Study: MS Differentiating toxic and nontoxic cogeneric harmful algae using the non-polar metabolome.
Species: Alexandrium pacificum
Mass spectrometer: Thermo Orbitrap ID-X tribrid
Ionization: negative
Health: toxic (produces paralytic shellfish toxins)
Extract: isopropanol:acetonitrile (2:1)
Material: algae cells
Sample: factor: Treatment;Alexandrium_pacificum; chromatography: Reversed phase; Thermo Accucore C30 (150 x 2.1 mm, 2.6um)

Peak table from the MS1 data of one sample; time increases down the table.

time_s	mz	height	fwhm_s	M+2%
123	505.303	4.7e5	4	-
123	482.358	2.8e5	16	-
123	491.269	1.8e5	3	-
123	463.344	1.8e5	11	-
123	468.342	2.5e5	10	-
123	425.252	1.7e5	4	-
123	689.247	1.6e5	3	-
123	522.389	1.4e5	9	-
123	580.339	1.3e5	3	-
124	560.380	4.2e5	4	-
124	789.331	3.8e5	4	-
124	285.244	3.2e5	4	-
124	618.386	2.4e5	7	-
124	386.197	2.3e5	4	-
124	299.099	1.8e5	12	-
124	418.273	1.7e5	3	-
124	451.180	1.6e5	3	-
124	428.302	1.5e5	3	-
124	530.416	1.4e5	3	-
124	397.260	1.4e5	6	-
125	383.328	9.0e5	4	-
125	341.306	3.4e5	6	-
125	425.258	3.2e5	5	-
125	683.437	2.0e5	13	-
125	865.463	2.0e5	4	-
125	373.010	1.6e5	68	-
125	273.017	1.3e5	13	-
125	615.332	1.3e5	3	-
125	275.202	3.6e5	4	-
125	661.486	3.4e5	3	-
125	613.341	2.4e5	4	-
125	562.359	2.0e5	3	-
125	541.249	1.7e5	2	-
125	669.367	1.3e5	2	-
125	410.236	1.3e5	2	-
126	538.316	4.7e5	4	-
126	665.325	3.3e5	5	-
126	375.236	2.8e5	3	-
126	505.285	2.8e5	3	-
126	489.336	2.2e5	4	-
126	401.235	2.2e5	4	-
126	1365.976	1.5e5	37	-
126	756.491	1.4e5	4	-
126	678.363	1.4e5	4	-
126	159.975	7.2e5	6	-
126	489.278	6.0e5	4	-
126	790.511	4.7e5	4	-
126	685.179	4.5e5	4	-
126	368.289	3.8e5	9	-
126	497.258	3.1e5	3	-
126	156.981	3.0e5	4	-
126	200.859	2.5e5	3	-
126	513.311	1.8e5	4	-
126	670.420	1.7e5	8	-
126	293.176	1.5e5	12	-
127	351.221	8.9e5	4	21
127	499.365	7.3e5	10	-
127	377.236	5.2e5	6	-
127	540.400	4.1e5	15	-
127	466.363	3.2e5	10	-
127	469.285	3.0e5	4	-
127	610.475	1.8e5	6	-
127	753.479	1.5e5	10	-
127	685.215	8.8e5	3	-
127	391.252	6.0e5	3	-
127	567.390	5.6e5	14	-
127	987.515	5.4e5	4	-
127	598.440	3.8e5	8	-
127	653.427	3.1e5	9	-
127	621.437	2.8e5	10	-
127	875.560	2.7e5	3	-
127	609.400	2.6e5	14	-
127	571.385	2.3e5	38	-
127	379.285	2.2e5	7	-
127	739.464	2.0e5	7	-
127	682.462	1.8e5	7	-
127	755.495	1.7e5	6	-
127	529.412	1.7e5	10	-
128	551.397	5.8e5	9	-
128	611.416	5.5e5	14	-
128	423.291	5.2e5	4	-
128	859.452	4.8e5	5	-
128	729.404	4.7e5	5	-
128	507.370	4.5e5	12	-
128	521.386	4.4e5	7	-
128	710.505	4.3e5	3	-
128	627.447	3.9e5	13	-
128	754.408	3.8e5	5	-
128	399.348	3.3e5	8	-
128	725.485	3.0e5	9	-
128	735.409	2.9e5	6	-
128	723.469	2.5e5	8	-
128	701.373	2.3e5	6	-
128	787.410	2.1e5	6	-
128	595.385	2.1e5	10	-
128	549.381	2.0e5	9	-
128	699.469	1.9e5	9	-
128	765.516	1.9e5	7	-
128	741.516	1.7e5	4	-
128	795.527	1.7e5	6	-
128	769.511	1.6e5	16	-
128	581.405	8.7e5	9	-
128	854.543	8.5e5	3	-
128	565.410	8.3e5	9	-
128	583.421	8.1e5	12	-
128	471.370	8.1e5	7	-
128	467.338	7.8e5	32	-
128	511.365	7.8e5	14	-
128	555.390	7.4e5	17	-
128	399.312	7.4e5	9	-
128	639.447	6.7e5	8	-
128	625.432	6.4e5	8	-
128	497.349	6.2e5	32	-
128	684.433	6.1e5	3	-
128	609.437	6.0e5	7	-
128	455.338	5.9e5	23	31
128	502.199	5.9e5	3	-
128	523.365	5.8e5	6	-
128	719.257	5.5e5	3	-
128	613.432	5.5e5	6	-
128	662.346	5.4e5	3	-
128	597.400	5.4e5	13	-
128	513.381	5.3e5	12	-
128	537.381	5.3e5	14	-
128	695.474	5.1e5	5	-
128	453.323	5.0e5	31	-
128	541.376	4.8e5	31	-
128	665.463	4.7e5	6	-
128	669.458	4.4e5	9	-
128	651.448	4.3e5	10	-
128	585.437	4.2e5	5	-
128	761.461	3.9e5	5	-
128	723.505	3.7e5	7	-
128	381.247	3.6e5	8	-
128	711.469	3.5e5	9	-
128	493.354	3.4e5	18	-
128	593.405	3.3e5	12	-
128	713.485	3.1e5	7	-
128	557.405	2.9e5	13	-
128	480.378	2.9e5	11	-
128	623.416	2.9e5	17	-
128	657.458	2.7e5	4	-
128	585.400	2.7e5	15	-
128	627.411	2.6e5	13	-
128	753.516	2.6e5	7	-
128	579.390	2.5e5	18	-
128	693.458	2.4e5	9	-
128	685.453	2.3e5	12	-
128	605.442	2.3e5	6	-
128	727.500	2.2e5	9	-
128	325.275	2.2e5	7	-
128	707.474	2.2e5	10	-
128	685.489	2.2e5	5	-
128	781.511	2.1e5	6	-
128	751.500	2.1e5	8	-
128	783.526	2.1e5	8	-
128	608.461	2.1e5	4	-
128	737.485	2.0e5	9	-
128	706.408	2.0e5	5	-
128	613.468	1.9e5	6	-
128	665.427	1.9e5	10	-
128	499.201	1.9e5	3	-
128	813.426	1.8e5	4	-
128	680.482	1.8e5	12	-
128	470.394	1.7e5	3	-
128	323.259	1.6e5	3	-
128	629.427	1.6e5	13	-
128	767.495	1.5e5	12	-
128	591.426	1.4e5	7	-
128	635.416	1.4e5	12	-
129	485.386	8.7e5	5	-
129	421.332	8.0e5	4	-
129	854.491	8.0e5	4	-
129	597.437	7.8e5	12	-
129	425.364	7.7e5	13	-
129	413.364	7.2e5	6	-
129	579.426	6.8e5	5	-
129	485.349	6.7e5	7	-
129	653.463	6.4e5	7	-
129	787.477	5.8e5	3	-
129	852.478	5.3e5	4	-
129	499.401	4.7e5	12	-
129	599.416	4.7e5	13	-
129	868.459	4.5e5	3	-
129	703.389	4.0e5	4	-
129	723.417	3.5e5	3	-
129	607.421	3.3e5	6	-
129	599.452	3.3e5	11	-
129	641.427	2.8e5	9	-
129	739.500	2.8e5	9	-
129	639.411	2.4e5	9	-
129	543.391	2.4e5	15	-
129	669.184	2.2e5	3	-
129	285.244	2.2e5	3	-
129	642.467	2.0e5	4	-
129	789.426	2.0e5	7	-
129	543.428	2.0e5	8	-
129	671.438	1.9e5	13	-
129	671.474	1.9e5	24	-
129	491.375	1.8e5	7	-
129	622.440	1.7e5	3	-
129	663.448	1.7e5	7	-
129	643.442	1.6e5	9	-
129	839.553	1.6e5	4	-
129	783.490	1.4e5	2	-
129	727.464	1.4e5	12	-
129	695.437	1.4e5	10	-
130	353.306	6.9e5	5	-
130	639.388	5.2e5	4	-
130	851.471	4.6e5	4	-
130	637.432	3.8e5	9	-
130	667.443	3.3e5	12	-
130	676.415	2.9e5	6	-
130	697.453	2.7e5	6	-
130	972.512	2.6e5	5	-
130	833.461	2.5e5	4	-
130	863.447	2.5e5	3	-
130	788.496	2.4e5	4	-
130	568.393	2.0e5	10	-
130	677.463	1.9e5	6	-
130	577.411	1.8e5	13	-
130	656.446	1.7e5	9	-
130	651.411	1.6e5	12	-
130	501.267	4.3e5	5	-
130	475.268	4.0e5	6	-
130	705.404	4.0e5	5	-
130	564.344	2.8e5	3	-
130	1305.711	2.2e5	2	-
130	696.477	1.9e5	14	-
130	325.184	1.9e5	4	-
130	877.462	1.8e5	3	-
130	755.532	1.8e5	12	-
131	753.404	5.7e5	6	-
131	355.321	4.8e5	5	-
131	879.478	4.6e5	7	-
131	395.263	3.7e5	3	-
131	759.445	3.6e5	3	-
131	535.402	3.4e5	7	-
131	399.254	3.4e5	3	-
131	505.354	3.3e5	3	-
131	727.389	3.1e5	7	-
131	1005.507	2.9e5	7	-
131	558.192	2.7e5	3	-
131	571.421	2.5e5	8	-
131	741.480	1.8e5	10	-
131	367.264	8.6e5	3	-
131	991.528	7.1e5	9	-
131	497.295	5.2e5	3	-
131	989.512	4.7e5	4	-
131	413.339	3.4e5	3	-
131	439.274	3.1e5	4	-
131	1726.068	3.0e5	4	-
131	539.233	2.9e5	2	-
131	503.315	2.9e5	3	-
131	521.332	2.6e5	3	-
131	449.268	2.4e5	4	-
131	583.315	2.3e5	3	-
131	548.382	1.8e5	2	-
131	379.252	1.7e5	2	-
132	369.207	6.4e5	4	-
132	667.168	2.7e5	4	-
132	993.534	2.2e5	4	-
132	1465.970	1.7e5	3	-
132	401.143	4.0e5	4	-
132	847.452	3.2e5	4	-
132	725.878	2.9e5	2	-
132	767.426	2.7e5	3	-
132	562.323	2.3e5	2	-
132	560.380	2.1e5	6	-
132	961.517	1.8e5	4	-
132	909.409	1.8e5	2	-
132	852.466	1.5e5	3	-
132	777.456	1.5e5	4	-
132	1681.065	1.5e5	3	-
133	301.217	5.9e5	3	-
133	487.320	2.0e5	6	-
133	339.232	6.5e5	4	-
133	881.449	5.8e5	4	34
133	703.338	3.7e5	3	-
133	711.231	2.5e5	3	-
133	344.080	2.4e5	3	-
133	563.343	1.9e5	3	-
134	172.830	9.0e5	6	-
134	803.426	7.3e5	3	-
134	174.829	4.9e5	4	-
134	172.832	4.2e5	6	-
134	667.403	3.8e5	3	-
134	1432.811	3.5e5	2	-
134	489.278	3.5e5	4	-
134	174.828	3.2e5	7	-
134	1756.114	3.2e5	4	75
134	1415.784	2.8e5	3	-
134	404.302	2.7e5	3	-
134	429.265	2.1e5	3	-
134	718.379	1.7e5	3	-
135	816.512	6.4e5	3	-
135	365.236	5.8e5	2	-
135	708.888	5.2e5	4	-
135	748.431	4.9e5	3	-
135	424.352	4.3e5	12	-
135	853.478	3.9e5	4	-
135	839.441	3.5e5	4	-
135	657.404	3.5e5	2	-
135	383.259	3.5e5	4	-
135	818.543	2.8e5	3	-
135	378.143	2.7e5	3	-
135	493.357	2.5e5	4	-
135	891.514	2.5e5	3	-
135	956.516	2.2e5	8	-
135	489.336	1.4e5	4	-
135	781.436	8.7e5	3	-
135	658.372	6.5e5	3	-
135	835.477	5.2e5	3	28
135	703.145	5.1e5	6	41
135	277.218	4.7e5	4	-
135	655.478	4.1e5	7	-
135	552.332	3.8e5	6	-
135	699.195	3.8e5	3	-
135	797.472	3.1e5	4	-
135	926.601	3.1e5	4	-
135	825.444	2.7e5	4	-
135	627.357	2.1e5	6	-
135	785.461	2.0e5	7	-
135	603.429	2.0e5	6	-
135	653.372	2.0e5	3	-
135	685.398	1.9e5	4	-
135	367.321	1.7e5	6	-
135	1710.107	1.7e5	2	-
135	657.458	1.6e5	3	-
135	701.428	1.5e5	4	-
136	882.574	5.0e5	3	-
136	641.406	4.1e5	3	-
136	915.515	3.3e5	3	-
136	741.516	2.0e5	9	-
136	384.312	5.0e5	3	-
136	723.416	3.2e5	3	-
136	503.352	2.7e5	6	-
136	667.388	1.7e5	3	-
136	600.456	1.4e5	6	-
137	544.296	8.7e5	3	-
137	629.322	6.7e5	4	-
137	1335.827	5.6e5	3	-
137	992.531	4.3e5	9	-
137	285.244	3.0e5	6	-
137	631.319	2.8e5	4	-
137	299.099	2.4e5	10	-
137	447.308	2.4e5	3	-
137	769.454	2.1e5	3	-
137	595.469	2.0e5	2	-
137	684.388	1.9e5	2	-
137	711.414	1.8e5	7	-
137	699.413	1.4e5	3	-
137	511.329	1.3e5	4	-
137	1037.561	2.8e5	8	-
137	672.388	2.8e5	4	-
137	471.333	2.5e5	5	-
137	625.341	2.0e5	5	-
138	729.491	5.2e5	3	-
138	409.263	2.2e5	3	-
138	989.549	1.8e5	6	-
138	827.459	5.6e5	8	-
138	593.346	2.5e5	3	-
138	377.282	2.5e5	2	-
138	159.979	1.5e5	4	-
138	825.574	1.3e5	3	-
139	829.475	6.2e5	6	-
139	447.297	6.1e5	3	-
139	396.320	5.0e5	9	-
139	524.360	4.2e5	4	-
139	627.484	3.9e5	7	-
139	887.483	3.9e5	4	-
139	1017.543	3.8e5	4	-
139	502.376	3.1e5	3	-
139	655.388	2.7e5	13	-
139	789.492	2.6e5	3	-
139	449.312	2.5e5	3	-
139	893.494	2.4e5	4	-
139	698.493	2.2e5	3	-
139	819.469	2.1e5	7	-
139	379.234	1.6e5	2	-
139	643.479	1.5e5	6	-
139	656.333	8.6e5	2	-
139	655.338	8.5e5	3	-
139	877.499	8.1e5	3	-
139	643.421	6.8e5	3	-
139	591.357	5.9e5	3	-
139	788.476	3.9e5	3	-
139	421.309	3.5e5	3	-
139	767.462	3.5e5	3	-
139	231.932	3.4e5	13	-
139	717.425	3.3e5	5	-
139	619.361	2.7e5	3	-
139	519.370	2.6e5	2	-
139	823.446	2.3e5	4	-
139	696.451	2.3e5	4	-
139	908.513	2.2e5	9	-
139	517.367	2.1e5	8	-
139	699.505	1.9e5	20	-
139	823.558	1.6e5	7	-
140	866.482	6.1e5	3	-
